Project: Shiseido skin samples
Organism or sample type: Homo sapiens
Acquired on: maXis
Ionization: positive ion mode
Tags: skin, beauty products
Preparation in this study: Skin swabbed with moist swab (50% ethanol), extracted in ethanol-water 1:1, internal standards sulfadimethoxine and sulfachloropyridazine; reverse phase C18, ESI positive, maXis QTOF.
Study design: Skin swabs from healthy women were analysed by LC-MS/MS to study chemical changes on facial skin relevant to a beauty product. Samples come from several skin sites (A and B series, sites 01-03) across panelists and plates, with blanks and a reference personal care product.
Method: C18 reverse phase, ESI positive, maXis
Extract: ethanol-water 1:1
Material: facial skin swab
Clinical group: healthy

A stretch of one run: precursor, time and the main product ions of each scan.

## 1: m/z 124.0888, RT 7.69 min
124.1127 / 9; 124.0882 / 100; 124.0396 / 29; 123.0969 / 9

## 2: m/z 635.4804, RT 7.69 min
619.4549 / 8; 595.7729 / 8; 572.0145 / 8; 569.3932 / 8; 360.2382 / 9; 321.1232 / 8; 310.3014 / 10; 309.2764 / 100; 264.8423 / 9; 177.1086 / 9

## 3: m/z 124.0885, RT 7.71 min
124.5101 / 1; 124.0874 / 100; 124.0352 / 8; 123.0873 / 14

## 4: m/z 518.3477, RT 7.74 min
518.3526 / 41; 507.5029 / 100; 483.3640 / 43; 472.8699 / 25; 451.9592 / 27; 451.4879 / 32; 399.9516 / 29; 309.2812 / 61; 245.1350 / 40; 240.1082 / 30

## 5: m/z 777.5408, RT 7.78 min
777.5311 / 100; 775.5136 / 40; 760.6663 / 4; 737.0061 / 3; 620.5378 / 3; 606.3784 / 3; 603.3610 / 4; 450.2292 / 3; 430.8159 / 4; 298.2690 / 3

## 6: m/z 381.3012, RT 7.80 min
381.2961 / 100; 379.3140 / 7; 379.2813 / 7; 377.3195 / 3; 372.8484 / 5; 358.2326 / 5; 293.1642 / 2; 282.1749 / 7; 248.9550 / 6; 215.1219 / 7

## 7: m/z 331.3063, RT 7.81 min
329.2924 / 81; 314.8631 / 100; 313.2745 / 88; 301.3019 / 65; 296.8630 / 97; 269.1789 / 34; 240.2425 / 28; 238.0699 / 27

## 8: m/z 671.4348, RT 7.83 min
617.4571 / 100; 588.7693 / 62; 575.5102 / 83; 516.3552 / 67; 444.2637 / 57; 311.3054 / 70; 177.1093 / 72; 117.0903 / 57; 115.0885 / 86; 89.0616 / 96

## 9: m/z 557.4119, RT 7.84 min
557.4040 / 100; 555.3993 / 2; 541.3185 / 4; 522.3721 / 2; 460.7961 / 2; 458.8066 / 5; 451.2924 / 2; 450.8241 / 2; 333.3768 / 5; 171.0987 / 2

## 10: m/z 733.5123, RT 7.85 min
733.5078 / 100; 731.4914 / 99; 694.1545 / 6; 508.8822 / 5; 486.7433 / 4; 349.8779 / 5; 338.8769 / 5; 315.1809 / 3; 142.1640 / 5; 101.0630 / 4

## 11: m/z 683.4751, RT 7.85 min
683.4732 / 100; 635.3652 / 7; 630.7860 / 7; 373.7840 / 9; 366.3009 / 7; 346.2512 / 9; 311.3134 / 7; 297.2824 / 9; 284.1452 / 12; 123.0490 / 7

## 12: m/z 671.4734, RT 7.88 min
653.3616 / 56; 650.7326 / 58; 638.3870 / 62; 601.4358 / 67; 556.7503 / 59; 543.7611 / 51; 490.8116 / 52; 467.8185 / 100; 312.2882 / 56; 165.0651 / 50

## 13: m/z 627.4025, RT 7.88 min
627.4104 / 100; 426.3815 / 33; 337.7198 / 32; 324.2539 / 46; 312.3030 / 34; 312.2754 / 33; 311.2920 / 38; 235.1177 / 44; 217.8913 / 47; 212.1206 / 45

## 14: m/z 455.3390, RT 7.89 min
455.3339 / 100; 453.2090 / 3; 437.3585 / 2; 430.2717 / 3; 422.7980 / 3; 337.3133 / 2; 282.9224 / 3; 233.0755 / 2; 163.0976 / 4; 157.0850 / 3

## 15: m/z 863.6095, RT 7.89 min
863.6047 / 100; 862.0497 / 7; 860.5666 / 6; 848.1281 / 6; 763.4969 / 7; 654.6843 / 8; 639.7281 / 6; 462.3797 / 5; 319.2195 / 7; 254.2549 / 6

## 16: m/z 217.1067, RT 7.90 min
217.1066 / 100; 183.9417 / 13; 156.9630 / 10

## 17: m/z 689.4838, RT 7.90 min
689.4766 / 100; 687.4662 / 65; 686.9177 / 11; 601.7377 / 10; 593.3496 / 8; 400.8578 / 9; 382.1765 / 11; 343.1590 / 8; 255.1171 / 12; 132.9888 / 11

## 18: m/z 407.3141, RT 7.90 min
407.3133 / 100; 388.0772 / 6; 384.2113 / 3; 365.2033 / 6; 258.2293 / 7; 201.1592 / 5; 172.9935 / 9

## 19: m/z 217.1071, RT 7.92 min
217.1056 / 100; 143.3747 / 4; 133.9274 / 13

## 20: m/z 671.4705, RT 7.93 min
671.4669 / 100; 669.4486 / 11; 668.4755 / 9; 650.8945 / 4; 509.5112 / 7; 471.3248 / 4; 432.8654 / 4; 313.1573 / 3; 233.0130 / 6; 183.1215 / 4

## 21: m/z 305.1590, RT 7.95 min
305.1568 / 100; 288.9106 / 5; 280.9034 / 3; 252.9010 / 4; 214.2361 / 4

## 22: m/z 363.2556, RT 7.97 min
361.2228 / 25; 351.2879 / 39; 319.8321 / 45; 300.8910 / 100; 247.1553 / 43; 241.0790 / 44; 240.0961 / 80; 226.0977 / 47; 205.1986 / 62; 157.0131 / 7

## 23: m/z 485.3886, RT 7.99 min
485.3849 / 100; 483.3845 / 26; 451.7903 / 23; 440.8366 / 29; 438.8276 / 16; 425.8294 / 23; 398.8408 / 12; 378.8539 / 19; 295.1870 / 15; 291.8488 / 17

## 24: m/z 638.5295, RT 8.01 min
636.4147 / 85; 622.4941 / 77; 621.4963 / 74; 532.3254 / 88; 395.3531 / 68; 383.2437 / 69; 372.2372 / 66; 353.1978 / 94; 245.1007 / 71; 121.1023 / 100

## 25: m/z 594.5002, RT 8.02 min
594.4949 / 100; 578.4540 / 23; 577.4684 / 40; 504.1362 / 11; 425.7495 / 13; 420.8286 / 12; 289.1725 / 11; 212.8908 / 11; 178.1145 / 11; 137.1310 / 12

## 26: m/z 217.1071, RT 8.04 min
217.1059 / 100; 200.9301 / 18; 160.0870 / 11; 80.9484 / 14

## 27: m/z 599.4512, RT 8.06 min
599.4547 / 100; 552.7351 / 5; 543.3010 / 11; 522.3470 / 5; 484.6911 / 6; 472.7248 / 5; 458.3107 / 6; 449.7132 / 5; 407.3468 / 10; 133.0853 / 6

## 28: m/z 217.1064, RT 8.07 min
217.1076 / 100; 174.9751 / 20

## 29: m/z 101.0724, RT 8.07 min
101.0717 / 100; 99.0057 / 13; 97.0289 / 16; 90.8676 / 18

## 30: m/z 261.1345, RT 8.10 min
261.1318 / 100; 243.9246 / 3; 240.8958 / 3; 100.9321 / 1
